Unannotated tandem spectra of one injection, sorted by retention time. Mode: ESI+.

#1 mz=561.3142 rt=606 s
124.0833 14
245.2245 11
310.1541 11
515.3308 17
517.3227 14
558.4441 11
559.0036 13
559.3840 100
559.4855 14
559.5196 15

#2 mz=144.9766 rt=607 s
121.9646 100
122.9654 6
131.9614 28
132.0022 5

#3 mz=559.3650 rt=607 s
87.0447 100
101.0876 32
124.0807 32
131.0690 32
311.2932 35
416.2289 26
442.4289 34
526.3627 38
556.4184 36
557.5138 33

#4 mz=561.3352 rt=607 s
124.0838 22
248.2375 10
453.9898 9
515.3288 22
558.6049 14
558.9070 22
559.3794 100
559.4523 10
559.5317 15
559.5630 18

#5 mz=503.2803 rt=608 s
212.1042 7
340.1031 7
355.2496 7
372.2583 7
437.2111 7
457.2749 15
458.2720 7
472.1078 7
501.3469 16
503.2823 100

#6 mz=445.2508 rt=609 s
165.0606 24
206.1537 26
222.2194 33
355.8806 22
357.1865 26
397.3329 28
399.2343 48
426.4155 21
443.2966 100
443.3487 68

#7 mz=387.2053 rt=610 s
166.1711 59
263.9825 44
295.1856 41
341.1978 95
385.2515 100

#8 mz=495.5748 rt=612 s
98.9856 23
113.0560 27
183.2133 26
198.8983 27
204.1006 25
212.2462 35
233.2224 26
271.2940 25
318.7897 25
495.5714 100

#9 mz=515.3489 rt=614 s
135.1167 5
198.1256 6
205.1125 5
256.2656 10
283.2642 4
469.3157 10
471.3189 5
512.2872 4
513.5198 7
515.3506 100

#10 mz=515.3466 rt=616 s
104.0208 74
171.1370 93
267.1760 70
318.7930 60
355.8119 74
370.3019 88
469.3297 84
512.4675 81
513.3401 100
513.4722 86

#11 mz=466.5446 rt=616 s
133.0887 47
175.9817 65
177.1172 100
181.9586 98
183.2113 47
297.2471 49
383.1046 60
409.3882 47
433.3595 53
464.9285 44

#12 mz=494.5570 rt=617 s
85.1039 5
98.9825 7
165.0939 5
201.1892 7
232.1287 6
242.2777 6
435.0869 7
447.7129 6
492.5487 6
494.5613 100

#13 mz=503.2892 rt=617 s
121.0283 6
226.1214 7
227.9732 7
295.1815 6
311.2883 5
313.2762 8
457.2848 12
501.3191 7
501.3568 9
503.2842 100

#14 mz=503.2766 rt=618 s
163.1481 57
165.0914 41
184.8835 49
457.2632 100
458.2236 68
487.4400 47
499.4611 62
501.2190 57
501.3347 94
501.3764 45

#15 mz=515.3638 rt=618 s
127.1465 76
249.8484 69
255.2361 72
274.7912 86
303.0467 90
352.1106 100
371.1658 86
412.2722 72
469.3108 93
513.3438 69

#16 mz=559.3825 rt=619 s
87.0442 13
98.9828 6
171.1340 6
203.1286 14
377.2882 5
412.9944 5
458.4245 5
515.3296 10
556.3639 9
559.3779 100

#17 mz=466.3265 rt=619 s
89.0606 87
95.0874 69
181.0490 64
236.9027 80
254.2091 59
294.1691 100
296.1743 85
350.7159 80
407.2044 77
463.3044 100

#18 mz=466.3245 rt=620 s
133.0959 51
136.9552 63
167.0527 53
239.1452 57
271.2850 49
283.2654 100
303.3548 63
311.2971 49
368.3397 51
466.3224 47

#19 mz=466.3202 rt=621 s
85.1050 42
135.1153 45
140.9654 44
149.1319 50
184.1698 48
230.1166 50
267.1475 62
317.1952 52
453.3186 44
466.3202 100

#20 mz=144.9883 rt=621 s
117.9794 2
121.9655 100
131.9590 12

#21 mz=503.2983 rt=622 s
121.1020 31
177.1578 23
189.1644 30
415.2167 55
443.4420 25
457.1788 25
457.2879 34
458.2622 27
501.3544 100

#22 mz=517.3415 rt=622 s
84.0511 6
85.0487 4
403.8372 4
411.2823 7
435.6876 5
475.1539 5
512.6685 4
515.3205 16
515.3569 100
517.3466 16

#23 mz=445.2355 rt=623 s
84.0425 4
163.1525 5
299.1544 6
367.3706 8
371.2339 5
399.2323 7
417.3745 7
443.2996 22
443.3624 7
445.2408 100

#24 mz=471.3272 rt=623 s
186.1339 9
211.0054 5
227.2023 7
369.2271 7
402.2114 13
439.3175 6
468.2598 7
468.5283 8
468.8126 10
471.3277 100

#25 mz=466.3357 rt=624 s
133.0870 100
183.2026 39
199.0067 46
207.0324 52
239.1429 72
251.0406 69
270.2875 49
284.2719 66
407.7625 45
409.2188 49

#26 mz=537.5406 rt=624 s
84.0880 6
133.0857 6
143.0847 6
229.8043 5
281.2908 7
282.0081 5
282.2788 100
283.2713 22
299.3024 14
537.5333 39

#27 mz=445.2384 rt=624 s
165.0906 9
188.9996 5
345.1873 6
399.2357 23
442.3113 6
443.1997 11
443.2924 21
443.3429 5
445.2355 100

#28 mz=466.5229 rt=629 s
135.9651 63
209.0108 51
212.0023 60
239.1502 94
294.6813 69
311.2928 100
346.9617 51
373.0833 49
377.3105 80
464.4859 69

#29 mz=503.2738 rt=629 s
97.0988 6
198.0861 6
399.2437 18
457.2758 4
485.3506 4
501.2899 4
501.3235 13
501.3785 4
503.2809 100

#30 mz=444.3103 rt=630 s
116.9482 68
166.0984 79
200.0737 71
284.2502 100
331.1695 79
360.4167 88
399.2389 100
401.2368 88
417.3704 76
442.2083 82

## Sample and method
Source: Homo sapiens
Instrument: maXis impact HD
This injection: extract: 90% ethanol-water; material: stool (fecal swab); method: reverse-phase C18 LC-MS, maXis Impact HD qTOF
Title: American Gut Phase 1 - Metabolomics
